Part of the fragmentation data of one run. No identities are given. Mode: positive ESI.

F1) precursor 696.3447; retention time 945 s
147.118 [91]
239.048 [49]
337.025 [209]
393.086 [259]
394.086 [42]
525.180 [216]
526.184 [42]
581.243 [447]
582.247 [134]
637.304 [999]
638.308 [319]
639.308 [48]
659.286 [404]
660.288 [80]

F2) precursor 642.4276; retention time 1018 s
89.059 [37]
133.085 [27]
639.944 [45]
640.448 [38]
642.424 [999]

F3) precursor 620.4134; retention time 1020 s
89.060 [33]
125.992 [33]
331.954 [45]
351.958 [36]
393.970 [93]
413.977 [64]
415.972 [44]
455.989 [52]
475.994 [50]
477.989 [103]
540.007 [175]
558.017 [74]
618.438 [43]
620.410 [999]

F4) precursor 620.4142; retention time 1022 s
289.946 [46]
291.939 [45]
331.955 [96]
351.963 [56]
393.972 [135]
413.976 [91]
415.973 [80]
455.988 [88]
475.994 [103]
477.989 [132]
540.006 [240]
558.016 [92]
618.433 [47]
620.409 [999]

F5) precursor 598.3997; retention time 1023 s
133.085 [22]
300.196 [143]
301.198 [29]
596.419 [48]
598.397 [999]

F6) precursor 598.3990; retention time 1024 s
177.114 [21]
300.198 [91]
301.203 [28]
596.420 [29]
598.397 [999]

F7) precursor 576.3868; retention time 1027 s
89.060 [26]
576.384 [999]

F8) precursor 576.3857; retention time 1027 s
89.060 [31]
574.405 [23]
576.384 [999]

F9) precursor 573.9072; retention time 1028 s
89.060 [608]
133.085 [489]
573.906 [999]

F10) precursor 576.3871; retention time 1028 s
89.060 [28]
133.085 [16]
574.406 [26]
576.383 [999]

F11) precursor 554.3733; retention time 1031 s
89.060 [36]
554.371 [999]

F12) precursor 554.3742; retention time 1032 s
89.060 [24]
133.086 [26]
554.371 [999]

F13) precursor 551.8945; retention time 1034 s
89.060 [383]
133.086 [273]
543.384 [424]
551.895 [999]

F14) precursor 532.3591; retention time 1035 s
532.359 [999]

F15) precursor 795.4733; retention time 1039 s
300.196 [999]
301.200 [169]
302.203 [19]
795.468 [215]

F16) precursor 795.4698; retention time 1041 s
300.196 [999]
301.199 [178]
302.203 [23]
795.468 [231]

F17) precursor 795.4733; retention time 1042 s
300.197 [999]
301.200 [183]
795.472 [234]

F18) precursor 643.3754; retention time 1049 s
184.076 [44]
200.071 [18]
212.071 [41]
254.155 [31]
270.149 [52]
271.156 [23]
297.173 [44]
298.180 [125]
299.184 [24]
300.196 [999]
301.199 [185]
302.203 [18]
344.186 [28]
596.360 [42]

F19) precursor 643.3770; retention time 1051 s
184.076 [38]
200.070 [22]
212.071 [40]
254.153 [27]
270.149 [51]
271.155 [20]
297.172 [50]
298.179 [127]
299.185 [24]
300.195 [999]
301.199 [201]
344.185 [36]
596.358 [38]
597.363 [26]

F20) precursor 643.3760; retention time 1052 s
184.076 [38]
198.092 [22]
200.071 [20]
212.071 [26]
254.155 [26]
270.149 [48]
297.172 [39]
298.180 [114]
299.183 [28]
300.196 [999]
301.200 [194]
344.185 [32]
596.359 [46]
597.364 [22]

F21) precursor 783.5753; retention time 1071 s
195.003 [26]
267.193 [40]
301.142 [71]
315.105 [164]
333.116 [22]
393.298 [999]
394.301 [236]
395.303 [30]
413.266 [526]
414.270 [150]
493.388 [87]
559.310 [29]
639.444 [35]

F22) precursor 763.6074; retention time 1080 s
85.029 [40]
129.055 [45]
147.065 [38]
191.179 [42]
209.190 [67]
227.201 [55]
239.092 [37]
245.211 [28]
293.123 [161]
294.127 [28]
393.297 [999]
394.301 [234]
395.304 [35]
471.402 [43]

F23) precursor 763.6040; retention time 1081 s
85.028 [40]
111.044 [48]
129.056 [55]
147.065 [44]
191.180 [56]
209.191 [89]
227.200 [103]
239.092 [43]
257.101 [42]
275.114 [38]
293.124 [234]
393.298 [999]
394.301 [225]
471.404 [68]

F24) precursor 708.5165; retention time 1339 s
439.203 [239]
440.205 [52]
495.266 [953]
496.270 [269]
551.329 [498]
552.332 [201]
607.390 [123]
663.452 [609]
664.455 [258]
665.459 [68]
706.483 [79]
708.509 [999]

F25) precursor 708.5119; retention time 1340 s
439.204 [269]
440.206 [56]
495.266 [814]
496.270 [304]
497.275 [45]
551.330 [467]
552.331 [171]
607.390 [117]
608.391 [65]
663.453 [644]
664.455 [210]
665.458 [68]
706.478 [42]
708.509 [999]

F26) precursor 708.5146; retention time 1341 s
383.142 [35]
439.203 [275]
440.208 [58]
495.266 [999]
496.270 [307]
497.272 [39]
551.329 [425]
552.331 [155]
553.340 [46]
607.393 [126]
608.393 [65]
663.452 [594]
664.456 [254]
708.509 [847]

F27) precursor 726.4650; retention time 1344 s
685.434 [999]
686.437 [425]
687.440 [102]

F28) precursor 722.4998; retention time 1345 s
439.205 [91]
495.266 [349]
496.268 [110]
551.328 [155]
552.332 [78]
607.390 [54]
663.453 [451]
664.456 [200]
665.459 [47]
685.434 [999]
686.438 [368]
722.507 [84]

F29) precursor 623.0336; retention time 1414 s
269.938 [126]
289.944 [174]
331.956 [248]
351.962 [174]
393.972 [299]
413.977 [185]
415.974 [166]
455.989 [217]
475.995 [268]
477.991 [359]
540.007 [753]
541.009 [121]
558.019 [301]
623.033 [999]

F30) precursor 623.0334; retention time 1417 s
289.945 [181]
331.955 [323]
351.961 [198]
393.973 [443]
395.965 [143]
413.977 [236]
415.974 [200]
455.990 [303]
475.994 [346]
477.991 [470]
540.007 [885]
541.010 [146]
558.017 [336]
623.032 [999]

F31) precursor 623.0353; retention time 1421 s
269.938 [209]
289.943 [260]
291.941 [218]
331.954 [411]
351.961 [273]
393.971 [597]
413.977 [420]
415.973 [348]
455.989 [388]
475.993 [437]
477.990 [551]
540.006 [999]
558.016 [388]
623.031 [921]

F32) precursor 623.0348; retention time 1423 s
125.992 [138]
269.937 [172]
289.945 [148]
331.955 [219]
351.962 [139]
393.971 [339]
413.979 [332]
415.973 [207]
455.989 [230]
475.996 [268]
477.990 [413]
540.006 [839]
558.016 [329]
623.031 [999]

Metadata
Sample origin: Burkholderia thailandensis
MS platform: impact II
Study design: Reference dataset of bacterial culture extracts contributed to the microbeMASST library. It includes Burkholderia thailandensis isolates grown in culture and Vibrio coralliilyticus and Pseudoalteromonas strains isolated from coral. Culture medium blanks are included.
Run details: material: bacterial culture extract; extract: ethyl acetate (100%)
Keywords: microbeMAAST, Burkholderia, Virbrio
